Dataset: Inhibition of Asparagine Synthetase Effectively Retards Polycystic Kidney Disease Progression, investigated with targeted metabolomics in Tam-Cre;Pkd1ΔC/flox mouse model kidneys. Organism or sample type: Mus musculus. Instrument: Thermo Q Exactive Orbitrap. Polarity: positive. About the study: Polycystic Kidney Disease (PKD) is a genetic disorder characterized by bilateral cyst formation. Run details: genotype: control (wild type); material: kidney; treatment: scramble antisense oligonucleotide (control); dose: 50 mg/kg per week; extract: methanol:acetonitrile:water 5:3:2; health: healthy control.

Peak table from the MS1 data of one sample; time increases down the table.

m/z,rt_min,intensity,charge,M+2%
733.558,3.77,2.0e5,-,-
84.510,3.77,1.9e5,-,-
793.562,3.77,1.8e5,2,-
81.619,3.77,1.8e5,-,-
115.123,3.77,1.7e5,-,-
178.123,3.77,1.6e5,-,-
116.144,3.77,1.6e5,-,-
158.154,3.77,1.5e5,-,-
88.178,3.77,1.5e5,-,-
788.558,3.77,1.4e5,-,-
213.142,3.77,1.4e5,-,-
188.024,3.77,1.4e5,-,-
480.309,3.77,1.3e5,-,-
798.064,3.77,1.1e5,2,-
707.541,3.77,1.0e5,-,-
799.575,3.77,1.0e5,-,-
772.585,3.77,9.6e4,-,-
89.843,3.77,9.5e4,-,-
524.371,3.77,9.0e4,-,-
839.576,3.77,8.9e4,-,-
454.293,3.77,8.7e4,-,-
84.398,3.77,8.6e4,-,-
90.179,3.77,8.3e4,-,-
87.177,3.77,8.2e4,-,-
765.527,3.77,7.9e4,-,-
200.972,3.77,1.4e6,-,-
224.989,3.77,1.1e6,-,-
118.086,3.77,8.8e5,-,-
221.994,3.77,5.2e5,-,-
353.220,3.77,4.0e5,-,-
103.956,3.77,1.8e5,-,-
189.113,3.77,1.5e5,-,-
241.204,3.78,1.8e6,2,-
156.990,3.78,1.6e6,-,-
230.140,3.78,1.2e6,-,-
568.340,3.78,7.2e5,1,-
354.932,3.78,5.1e5,-,-
572.335,3.78,5.0e5,-,-
315.929,3.78,4.8e5,-,-
177.981,3.78,3.2e5,-,-
